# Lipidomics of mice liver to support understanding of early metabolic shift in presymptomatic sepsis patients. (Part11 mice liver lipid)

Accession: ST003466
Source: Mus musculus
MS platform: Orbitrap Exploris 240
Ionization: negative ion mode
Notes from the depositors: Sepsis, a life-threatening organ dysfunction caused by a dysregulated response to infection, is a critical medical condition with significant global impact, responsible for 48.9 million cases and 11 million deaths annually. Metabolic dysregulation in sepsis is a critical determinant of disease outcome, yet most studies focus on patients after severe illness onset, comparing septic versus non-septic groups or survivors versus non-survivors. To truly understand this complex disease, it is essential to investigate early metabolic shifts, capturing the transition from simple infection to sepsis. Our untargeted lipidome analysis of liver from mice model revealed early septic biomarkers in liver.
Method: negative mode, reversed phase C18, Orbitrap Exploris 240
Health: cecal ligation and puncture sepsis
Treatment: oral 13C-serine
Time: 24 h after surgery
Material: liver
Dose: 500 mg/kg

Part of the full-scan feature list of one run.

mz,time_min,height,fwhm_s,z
299.002,11.02,5.6e5,38,-
836.541,11.02,1.2e5,13,1
775.547,11.04,3.4e5,11,-
341.049,11.06,3.5e5,151,-
204.974,11.06,1.5e5,147,-
790.596,11.09,2.4e5,17,-
1188.136,11.12,2.1e5,19,-
791.600,11.14,1.3e5,17,1
1189.136,11.16,2.1e5,18,1
1187.136,11.19,2.2e5,18,-
868.607,11.21,3.0e5,14,-
804.553,11.22,3.3e5,11,1
844.607,11.22,2.0e5,16,1
869.610,11.24,1.6e5,14,-
1074.167,11.29,1.3e5,13,1
1071.168,11.31,2.5e5,11,1
776.559,11.32,1.3e5,15,1
977.153,11.38,9.7e5,11,1
949.158,11.38,2.6e5,11,1
743.139,11.39,1.0e6,11,1
988.047,11.40,5.8e5,9,1
986.049,11.40,4.6e5,8,1
996.077,11.40,2.7e5,9,1
978.019,11.40,1.8e5,7,1
861.184,11.41,1.4e5,11,1
225.897,11.45,1.3e5,6,-
780.555,11.58,4.5e5,14,1
249.978,11.63,3.1e5,3,-
239.949,11.63,1.6e5,3,-
1139.153,11.66,1.3e5,23,-
844.607,11.70,7.2e5,14,1
792.554,11.73,5.8e5,12,1
953.121,11.74,1.3e5,17,1
1025.161,11.75,7.5e5,18,-
768.554,11.76,8.4e5,13,1
1187.136,11.78,1.3e5,15,1
1026.162,11.79,7.4e5,17,1
770.561,11.79,1.3e5,13,1
1231.193,11.89,1.2e5,11,1
750.544,11.90,8.0e5,13,1
882.622,11.92,1.9e5,13,1
205.840,11.94,2.6e5,90,-
207.837,11.94,2.5e5,89,-
215.868,11.94,2.0e5,5,-
217.866,11.94,1.3e5,7,-
829.643,12.04,2.5e5,14,1
803.628,12.05,3.4e5,13,1
1079.188,12.06,3.7e5,12,1
1028.186,12.06,3.5e5,9,1
1001.172,12.06,3.4e5,12,1
1099.168,12.06,1.5e5,12,-
875.144,12.06,1.3e5,15,1
780.554,12.07,8.0e5,13,1
1128.170,12.07,5.7e5,11,1
1127.169,12.07,4.9e5,13,-
1003.170,12.07,4.3e5,12,1
965.195,12.07,4.0e5,13,1
893.155,12.07,2.9e5,11,-
894.156,12.07,2.8e5,12,1
1100.177,12.07,1.7e5,11,-
1138.064,12.08,2.7e5,7,1
1100.088,12.08,2.2e5,5,1
1092.060,12.08,1.8e5,9,1
1136.066,12.08,1.6e5,9,1
968.192,12.10,2.0e5,15,-
1101.174,12.10,1.5e5,11,-
806.592,12.16,2.2e5,15,1
1025.162,12.20,8.3e5,13,1
1029.158,12.24,2.4e5,10,-
1231.190,12.28,1.6e5,13,1
855.659,12.49,5.4e5,14,-
1087.213,12.49,2.0e5,10,-
1142.134,12.50,2.6e5,14,1
963.269,12.50,1.2e5,10,1
1049.123,12.51,3.7e5,14,-
1050.284,12.51,1.3e5,11,1
900.594,12.52,4.8e5,14,1
1007.236,12.52,4.8e5,12,1
856.662,12.52,3.3e5,12,1
962.564,12.52,2.4e5,15,-
756.554,12.53,2.8e5,13,-
1085.214,12.53,2.5e5,10,1
1030.552,12.53,1.7e5,14,1
968.580,12.53,1.7e5,13,1
1025.161,12.54,6.9e5,11,1
1141.136,12.54,2.7e5,12,-
1063.137,12.54,1.7e5,10,1
1139.153,12.54,1.7e5,11,1
1049.281,12.54,1.6e5,12,-
963.567,12.56,1.4e5,13,1
1046.124,12.57,1.1e6,14,1
1044.126,12.57,8.6e5,14,1
1054.157,12.57,6.3e5,12,1
1036.096,12.57,4.4e5,14,1
1050.122,12.57,2.3e5,14,-
1064.193,12.57,1.8e5,3,-
757.557,12.58,1.4e5,12,1
829.643,12.58,1.4e5,15,1
1034.097,12.59,3.2e5,14,1
1039.093,12.59,2.5e5,14,1
822.577,12.59,1.6e5,14,-
1052.172,12.62,2.5e5,10,1
205.840,12.63,2.9e5,26,-
1051.172,12.66,2.4e5,10,-
434.872,12.69,1.5e5,130,-
1100.089,12.71,1.1e6,3,1
1092.058,12.71,1.1e6,3,1
1090.060,12.71,6.8e5,6,1
219.845,12.71,5.5e5,30,-
1110.117,12.71,4.0e5,3,1
207.837,12.71,3.4e5,7,-
215.868,12.71,3.4e5,3,-
249.978,12.71,3.2e5,3,-
231.932,12.71,3.0e5,3,-
235.926,12.71,3.0e5,3,-
239.949,12.71,2.4e5,3,-
217.866,12.71,2.2e5,3,-
361.889,12.71,2.2e5,4,-
1062.065,12.71,1.9e5,3,-
225.897,12.71,1.8e5,3,-
229.920,12.71,1.8e5,3,-
255.822,12.71,1.7e5,28,-
231.918,12.71,1.7e5,3,-
261.892,12.71,1.7e5,3,-
367.906,12.71,1.5e5,4,-
303.939,12.71,1.3e5,3,-
263.889,12.71,1.3e5,3,-
896.154,12.72,2.2e5,18,1
203.087,12.72,1.6e5,26,-
1028.192,12.73,6.2e5,12,-
1030.190,12.74,5.5e5,11,-
1024.178,12.74,2.4e5,12,-
1032.189,12.75,2.1e5,11,1
502.859,12.75,1.9e5,130,-
794.570,12.80,4.7e5,14,1
610.541,12.87,2.3e5,13,-
1090.060,12.98,2.6e5,7,-
1102.088,12.99,7.6e5,7,1
1100.089,12.99,6.4e5,7,1
1092.058,12.99,4.1e5,6,1
1110.119,12.99,3.6e5,6,1
1091.060,12.99,3.0e5,6,-
1055.091,13.00,1.2e5,9,-
1084.163,13.02,9.1e5,8,-
1054.168,13.02,1.3e5,9,1
1086.161,13.03,2.5e5,7,-
1024.178,13.03,2.3e5,9,-
1056.091,13.04,1.6e5,9,1
248.900,13.04,1.6e5,153,-
806.104,13.04,1.5e5,8,-
1037.195,13.04,1.5e5,6,1
1127.171,13.05,1.9e5,9,1
1163.053,13.05,1.7e5,5,-
1152.021,13.05,1.4e5,7,1
1160.053,13.05,1.3e5,7,1
1144.140,13.06,2.9e5,11,1
1091.156,13.06,1.6e5,10,-
321.904,13.06,1.4e5,128,-
1063.137,13.07,7.4e5,17,-
1089.157,13.07,3.1e5,9,-
294.885,13.07,2.0e5,129,-
368.889,13.07,1.3e5,12,-
1065.137,13.08,3.8e5,8,1
638.834,13.08,1.5e5,126,-
1229.205,13.09,4.3e5,5,-
446.905,13.09,1.7e5,12,-
226.966,13.09,1.3e5,128,-
681.512,13.10,6.3e5,5,1
1231.201,13.10,4.5e5,6,-
754.338,13.10,3.1e5,5,1
752.341,13.10,3.1e5,5,-
1120.206,13.10,2.5e5,5,1
1151.188,13.10,2.4e5,7,1
607.328,13.10,2.0e5,8,-
749.500,13.10,1.9e5,5,1
1221.187,13.10,1.3e5,5,-
297.153,13.10,1.3e5,8,-
680.515,13.10,1.3e5,3,-
1237.143,13.11,5.0e5,5,-
753.474,13.11,4.6e5,5,1
1235.144,13.11,3.9e5,7,1
1180.206,13.11,3.0e5,5,1
1233.193,13.11,2.5e5,7,-
339.199,13.11,2.1e5,9,-
494.244,13.11,2.1e5,7,-
1157.181,13.11,1.8e5,5,1
377.273,13.11,1.7e5,7,-
1097.210,13.11,1.5e5,7,1
1193.098,13.11,1.4e5,5,1
421.226,13.11,1.4e5,7,-
762.369,13.11,1.4e5,7,1
1224.186,13.11,1.3e5,3,-
683.172,13.13,2.9e5,4,-
917.186,13.13,2.1e5,3,1
1147.093,13.13,1.9e5,4,1
1292.166,13.13,1.8e5,5,1
1086.218,13.13,1.6e5,4,-
1350.138,13.13,1.5e5,4,-
1289.172,13.14,2.9e5,4,1
1189.158,13.15,1.0e6,3,-
1198.184,13.15,7.2e5,7,-
440.889,13.16,5.1e5,152,-
203.074,13.17,9.9e5,5,-
1135.250,13.17,7.7e5,4,-
877.211,13.17,7.5e5,5,-
1219.217,13.17,6.2e5,7,-
201.071,13.18,1.0e6,5,-
304.914,13.18,9.9e5,176,-
1101.427,13.18,8.5e5,5,-
1220.217,13.18,7.6e5,5,1
1133.251,13.18,6.2e5,3,1
372.901,13.18,5.9e5,5,-
983.116,13.18,5.8e5,5,-
1113.249,13.18,5.8e5,5,-
227.494,13.18,5.7e5,5,-
1212.264,13.18,5.4e5,4,1
288.936,13.18,4.6e5,134,-
1114.247,13.19,8.0e5,6,-
953.122,13.19,7.2e5,4,1
1199.185,13.19,6.2e5,7,-
803.196,13.19,5.4e5,5,-
981.117,13.19,4.1e5,7,-
800.624,13.19,3.8e5,5,-
570.846,13.19,3.6e5,7,-
982.117,13.20,4.9e5,7,-
935.112,13.21,8.8e5,5,1
1062.139,13.21,6.6e5,14,-
508.876,13.21,4.0e5,33,-
1185.734,13.22,5.7e5,4,-
770.570,13.23,1.1e6,5,-
1222.189,13.23,4.6e5,10,1
993.203,13.23,2.7e5,3,-
772.575,13.23,1.8e5,4,-
779.490,13.24,3.2e5,3,-
991.204,13.24,2.4e5,3,-
843.659,13.26,9.7e5,5,1
493.242,13.26,5.2e5,15,-
1184.127,13.26,1.6e5,5,-
210.950,13.27,3.7e5,12,-
1225.178,13.27,2.2e5,5,-
912.650,13.27,1.5e5,3,-
1217.147,13.27,1.4e5,7,-
1161.217,13.28,1.1e6,4,1
1289.171,13.28,6.6e5,13,1
1214.155,13.28,5.3e5,11,1
862.557,13.28,4.6e5,3,1
1212.155,13.28,4.4e5,15,-
949.164,13.28,3.8e5,7,-
820.584,13.28,3.7e5,4,1
1211.155,13.28,3.2e5,20,-
1041.198,13.28,2.2e5,19,-
930.545,13.28,1.9e5,3,-
1040.210,13.28,1.8e5,6,-
995.078,13.28,1.6e5,7,-
817.644,13.29,6.3e5,5,1
1057.226,13.29,2.3e5,3,1
875.090,13.29,1.4e5,5,-
1031.189,13.30,7.0e5,3,1
852.656,13.30,2.1e5,3,1
1274.246,13.30,1.8e5,3,1
1318.274,13.30,1.5e5,6,-
950.164,13.31,3.8e5,7,1
1294.160,13.31,2.7e5,13,1
1043.189,13.31,1.8e5,9,-
256.955,13.32,3.6e5,17,-
299.002,13.32,3.3e5,13,-
494.244,13.32,1.6e5,7,-
219.845,13.32,1.5e5,12,-
235.926,13.32,1.5e5,20,-
607.328,13.33,1.9e5,14,-
1147.094,13.33,1.3e5,7,-
688.588,13.34,2.5e5,3,-
1098.210,13.34,2.5e5,5,-
1293.162,13.35,4.4e5,19,-
609.557,13.35,3.1e5,7,-
1183.201,13.35,2.2e5,10,-
368.889,13.35,2.2e5,20,-
1213.155,13.37,5.0e5,26,-
1234.188,13.37,4.3e5,10,-
1240.167,13.37,2.6e5,12,1
1101.190,13.37,2.0e5,7,-
1115.138,13.37,1.9e5,11,-
1163.216,13.38,7.2e5,5,-
846.622,13.38,3.4e5,4,1
300.902,13.38,2.4e5,11,-
311.169,13.38,2.3e5,15,-
1125.050,13.38,1.5e5,4,1
598.853,13.38,1.3e5,7,-
1084.155,13.39,9.4e5,5,-
1151.188,13.39,9.3e5,7,1
1180.198,13.39,8.9e5,10,-
770.570,13.39,7.8e5,4,1
953.124,13.39,4.1e5,5,1
1236.155,13.39,3.6e5,10,1
491.359,13.39,3.4e5,41,-
1099.199,13.39,3.4e5,6,-
1018.198,13.39,2.8e5,4,-
1095.221,13.39,2.5e5,5,-
965.130,13.39,2.3e5,6,-
1122.207,13.39,1.9e5,8,-
936.112,13.40,9.7e5,5,1
935.111,13.40,9.3e5,7,-
1233.193,13.40,7.6e5,9,-
778.575,13.40,5.6e5,5,1
1162.052,13.40,2.6e5,6,1
1182.201,13.40,2.3e5,17,-
227.494,13.40,1.9e5,9,-
965.260,13.40,1.9e5,4,-
1192.107,13.40,1.7e5,5,1
846.564,13.40,1.3e5,3,-
207.976,13.40,1.3e5,8,-
1161.143,13.40,1.2e5,9,-
802.575,13.41,6.2e5,4,1
221.025,13.41,4.5e5,21,-
1097.154,13.41,3.8e5,4,-
1239.167,13.41,3.3e5,20,-
1160.055,13.41,2.1e5,6,1
1100.161,13.41,2.1e5,4,-
956.121,13.41,1.8e5,6,-
743.139,13.42,4.1e5,5,-
1160.162,13.42,1.7e5,10,-
339.200,13.42,1.4e5,20,-
1019.222,13.43,7.1e5,3,-
1022.220,13.43,3.6e5,3,-
957.230,13.43,2.2e5,3,-
944.202,13.43,1.7e5,3,-
995.260,13.44,4.9e5,3,1
341.049,13.45,1.9e5,19,-
624.557,13.47,3.0e5,4,-
1133.138,13.47,2.1e5,12,-
294.885,13.47,1.3e5,9,-
806.103,13.48,9.7e5,3,-
1155.185,13.48,8.8e5,5,1
1037.194,13.48,7.3e5,4,1
1100.090,13.48,7.1e5,4,1
1185.178,13.48,6.0e5,3,1
1092.058,13.48,5.4e5,4,1
1103.168,13.48,3.6e5,4,-
1127.177,13.48,3.3e5,6,-
1174.196,13.48,2.9e5,14,-
1110.118,13.48,2.5e5,8,1
1217.144,13.48,2.4e5,5,-
1055.166,13.48,2.3e5,7,1
1125.177,13.48,2.2e5,5,-
1131.141,13.48,2.1e5,10,-
232.915,13.48,2.0e5,21,-
572.851,13.48,1.8e5,8,-
1053.164,13.48,1.6e5,4,-
1002.104,13.48,1.5e5,4,-
238.932,13.48,1.4e5,17,-
1042.191,13.48,1.4e5,6,-
1102.087,13.49,1.1e6,4,1
1090.061,13.49,3.7e5,3,1
514.893,13.49,3.1e5,18,-
1065.083,13.49,1.4e5,4,-
316.948,13.51,2.8e5,17,-
259.934,13.51,1.8e5,13,-
248.960,13.52,3.7e5,27,-
964.211,13.53,7.9e5,3,-
833.189,13.53,4.9e5,3,1
446.905,13.53,2.8e5,21,-
639.128,13.53,2.3e5,3,-
836.187,13.53,1.9e5,3,-
712.838,13.53,1.4e5,8,-
1267.226,13.54,4.2e5,5,1
1265.227,13.54,3.0e5,6,-
1303.205,13.54,1.8e5,7,1
1277.101,13.55,3.2e5,3,1
582.880,13.55,2.6e5,8,-
644.850,13.55,2.1e5,14,-
949.163,13.56,5.6e5,3,1
1129.176,13.56,2.5e5,7,-
1118.139,13.56,2.2e5,5,-
1009.129,13.56,2.0e5,5,-
306.919,13.56,1.9e5,14,-
921.151,13.57,5.7e5,3,-
1071.167,13.58,7.8e5,6,1
1055.621,13.59,7.9e5,4,-
847.646,13.59,7.6e5,5,1
987.632,13.59,6.0e5,5,1
915.632,13.59,4.8e5,5,-
1123.608,13.59,4.1e5,6,-
1286.281,13.59,4.1e5,5,1
1061.637,13.59,3.6e5,6,-
201.071,13.60,1.2e6,4,-
993.649,13.60,1.1e6,5,1
878.215,13.60,8.1e5,3,-
1176.462,13.60,6.4e5,3,-
227.496,13.60,5.4e5,6,-
937.107,13.60,4.9e5,8,-
1221.185,13.60,3.5e5,6,-
1133.133,13.60,2.8e5,5,-
299.044,13.61,8.4e5,3,-
879.213,13.61,8.1e5,3,-
877.215,13.61,7.5e5,3,-
874.665,13.61,4.2e5,5,-
1208.267,13.61,3.6e5,3,-
227.493,13.61,3.2e5,6,-
1159.165,13.63,4.7e5,9,-
1294.238,13.63,4.3e5,5,-
